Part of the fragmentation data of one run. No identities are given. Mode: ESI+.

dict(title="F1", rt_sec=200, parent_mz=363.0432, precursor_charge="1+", productMz=[84.960, 180.044, 208.039, 226.050, 231.994, 271.086, 317.039, 335.048, 353.059, 363.043], h=[47, 65, 224, 73, 32, 32, 53, 440, 999, 422])

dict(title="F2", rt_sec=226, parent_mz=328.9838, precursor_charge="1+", productMz=[84.089, 137.060, 176.113, 212.888, 328.985], h=[30, 34, 31, 32, 999])

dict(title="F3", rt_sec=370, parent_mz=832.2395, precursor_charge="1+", productMz=[91.058, 124.087, 149.045, 167.056, 221.084, 225.043, 239.094, 268.978, 281.051, 285.009, 299.062, 303.022, 344.976, 355.070, 359.028, 373.081, 415.037, 429.088], h=[532, 71, 212, 323, 207, 232, 605, 87, 114, 359, 892, 75, 101, 999, 306, 97, 119, 94])

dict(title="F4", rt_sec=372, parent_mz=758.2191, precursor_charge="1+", productMz=[91.058, 149.045, 167.055, 184.074, 221.084, 225.043, 227.021, 239.094, 281.052, 283.031, 285.011, 299.061, 344.976, 355.070, 359.029, 415.035, 429.087, 503.105], h=[265, 166, 230, 79, 88, 154, 52, 234, 153, 84, 79, 999, 118, 154, 310, 110, 81, 64])

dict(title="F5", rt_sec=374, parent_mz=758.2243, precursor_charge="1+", productMz=[91.058, 96.045, 149.045, 167.055, 221.085, 225.043, 239.095, 281.051, 283.031, 285.009, 299.061, 344.978, 355.069, 359.028, 370.899, 415.037, 429.088, 701.114], h=[315, 44, 252, 336, 104, 195, 237, 137, 62, 125, 999, 126, 110, 390, 44, 117, 117, 46])

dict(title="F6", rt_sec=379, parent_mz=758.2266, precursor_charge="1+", productMz=[91.058, 149.045, 167.056, 184.073, 221.085, 225.043, 227.022, 239.094, 281.051, 283.029, 285.010, 299.061, 299.094, 344.974, 355.069, 359.027, 415.037, 429.088], h=[304, 162, 276, 86, 93, 269, 46, 250, 139, 55, 102, 999, 58, 134, 120, 342, 96, 102])

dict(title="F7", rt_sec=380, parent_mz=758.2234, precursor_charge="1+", productMz=[91.058, 149.045, 167.055, 184.073, 221.084, 225.043, 239.095, 281.051, 283.030, 285.010, 299.062, 342.999, 344.976, 355.071, 359.029, 415.037, 429.089, 503.105], h=[335, 184, 290, 69, 107, 163, 217, 138, 69, 78, 999, 43, 160, 113, 378, 126, 111, 45])

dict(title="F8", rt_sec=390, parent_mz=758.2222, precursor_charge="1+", productMz=[91.058, 149.045, 167.056, 184.074, 221.083, 225.043, 239.096, 281.052, 282.194, 285.010, 299.061, 341.017, 344.976, 355.070, 359.028, 415.036, 429.091, 615.733], h=[400, 231, 384, 182, 133, 190, 244, 114, 56, 114, 999, 107, 202, 152, 406, 155, 76, 68])

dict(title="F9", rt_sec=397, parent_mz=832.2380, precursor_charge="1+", productMz=[91.058, 149.045, 167.055, 221.084, 225.043, 239.095, 268.977, 281.052, 285.010, 299.062, 303.022, 344.976, 355.069, 359.030, 373.080, 415.035, 418.990, 429.092], h=[580, 258, 331, 229, 306, 536, 108, 115, 442, 921, 99, 176, 999, 260, 117, 121, 105, 62])

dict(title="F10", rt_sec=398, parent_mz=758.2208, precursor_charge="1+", productMz=[91.058, 112.123, 149.045, 167.056, 184.073, 221.085, 225.042, 239.096, 281.052, 285.009, 299.062, 341.017, 344.976, 355.070, 359.029, 415.035, 429.089, 503.108], h=[368, 58, 191, 330, 206, 106, 290, 228, 190, 140, 999, 97, 149, 90, 376, 142, 102, 71])

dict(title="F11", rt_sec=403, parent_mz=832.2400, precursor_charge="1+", productMz=[91.058, 149.045, 167.056, 221.084, 225.042, 227.022, 239.095, 281.052, 283.030, 285.009, 299.061, 303.019, 344.977, 355.070, 359.028, 373.081, 418.994, 429.091], h=[646, 217, 348, 310, 301, 94, 618, 108, 77, 519, 999, 73, 155, 971, 215, 139, 77, 111])

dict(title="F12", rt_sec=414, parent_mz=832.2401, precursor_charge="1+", productMz=[91.058, 149.045, 167.055, 221.084, 225.043, 227.022, 239.095, 268.978, 281.051, 285.009, 299.062, 344.978, 355.069, 359.028, 373.080, 415.037, 418.995, 429.091], h=[535, 213, 315, 262, 279, 54, 504, 98, 103, 436, 953, 186, 999, 316, 99, 79, 79, 74])

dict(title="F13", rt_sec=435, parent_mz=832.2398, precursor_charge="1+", productMz=[91.058, 149.045, 167.055, 221.083, 225.042, 239.094, 268.978, 281.050, 285.009, 299.061, 303.020, 344.977, 355.070, 359.028, 373.080, 415.035, 418.996, 429.089], h=[537, 181, 353, 186, 218, 543, 99, 115, 407, 857, 61, 168, 999, 279, 71, 117, 90, 81])

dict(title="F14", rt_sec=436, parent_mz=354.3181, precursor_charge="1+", productMz=[75.027, 77.006, 79.022, 81.001, 89.870, 93.037, 95.016, 99.063, 107.053, 111.117, 117.073, 131.089, 135.084, 295.282, 313.293, 319.152, 331.302, 354.317], h=[332, 283, 315, 51, 50, 469, 999, 90, 62, 62, 514, 513, 87, 98, 240, 61, 350, 91])

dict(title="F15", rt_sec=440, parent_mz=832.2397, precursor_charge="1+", productMz=[91.058, 149.045, 167.055, 221.084, 225.043, 239.095, 268.978, 281.050, 285.009, 299.061, 303.020, 344.975, 355.070, 359.028, 373.081, 415.036, 418.997, 429.088], h=[621, 237, 306, 275, 268, 519, 106, 141, 409, 938, 71, 159, 999, 272, 110, 108, 101, 70])

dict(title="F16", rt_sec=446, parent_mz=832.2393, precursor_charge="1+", productMz=[91.058, 149.045, 167.055, 221.084, 225.043, 227.023, 239.095, 268.978, 281.052, 285.010, 299.061, 303.021, 344.977, 355.070, 359.028, 373.081, 415.035, 418.995], h=[444, 159, 307, 208, 191, 58, 498, 91, 104, 329, 794, 69, 114, 999, 246, 120, 112, 75])

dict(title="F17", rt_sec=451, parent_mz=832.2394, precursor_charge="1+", productMz=[91.058, 149.045, 167.055, 221.084, 225.043, 239.095, 268.978, 281.051, 283.030, 285.009, 299.061, 344.976, 355.070, 359.028, 373.081, 415.038, 418.995, 429.089], h=[680, 260, 384, 234, 250, 633, 120, 123, 69, 472, 929, 133, 999, 282, 97, 100, 92, 67])

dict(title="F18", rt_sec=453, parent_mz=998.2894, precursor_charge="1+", productMz=[91.058, 149.045, 167.055, 223.063, 225.043, 239.096, 268.978, 281.051, 285.009, 299.062, 303.024, 341.018, 342.997, 355.070, 359.028, 371.101, 429.089, 520.671], h=[770, 136, 218, 191, 204, 98, 227, 148, 686, 795, 66, 96, 102, 999, 690, 210, 317, 74])

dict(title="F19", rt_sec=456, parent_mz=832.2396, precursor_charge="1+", productMz=[91.058, 149.045, 167.055, 221.084, 225.043, 239.095, 268.978, 281.050, 283.030, 285.009, 299.062, 344.977, 355.070, 359.028, 373.079, 415.036, 418.995, 429.090], h=[539, 233, 347, 207, 210, 527, 129, 112, 77, 379, 885, 148, 999, 270, 91, 116, 84, 69])

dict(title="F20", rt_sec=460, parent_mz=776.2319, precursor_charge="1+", productMz=[91.058, 149.044, 167.055, 223.064, 225.043, 239.096, 268.977, 281.052, 283.030, 285.009, 299.062, 303.019, 341.017, 344.976, 355.069, 359.028, 371.099, 429.088], h=[829, 220, 296, 320, 426, 64, 207, 169, 71, 658, 999, 80, 88, 75, 817, 598, 207, 207])

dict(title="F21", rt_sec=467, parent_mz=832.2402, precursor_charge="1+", productMz=[91.058, 149.045, 167.055, 221.084, 225.043, 227.022, 239.095, 268.977, 281.050, 285.009, 299.061, 344.977, 355.070, 359.028, 373.079, 415.037, 418.995, 429.088], h=[588, 235, 335, 213, 249, 71, 539, 100, 127, 457, 951, 204, 999, 270, 115, 89, 80, 69])

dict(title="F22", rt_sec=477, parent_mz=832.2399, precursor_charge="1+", productMz=[91.058, 149.045, 167.055, 221.084, 225.043, 239.095, 268.979, 281.050, 283.029, 285.009, 299.061, 344.976, 355.069, 359.028, 373.081, 415.035, 418.995, 429.092], h=[569, 243, 360, 267, 254, 526, 114, 133, 94, 412, 999, 169, 994, 244, 94, 107, 87, 107])

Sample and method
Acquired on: Q Exactive
Preparation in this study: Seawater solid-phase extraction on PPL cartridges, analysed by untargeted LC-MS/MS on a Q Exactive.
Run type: pooled QC
Method: after instrument restart
Data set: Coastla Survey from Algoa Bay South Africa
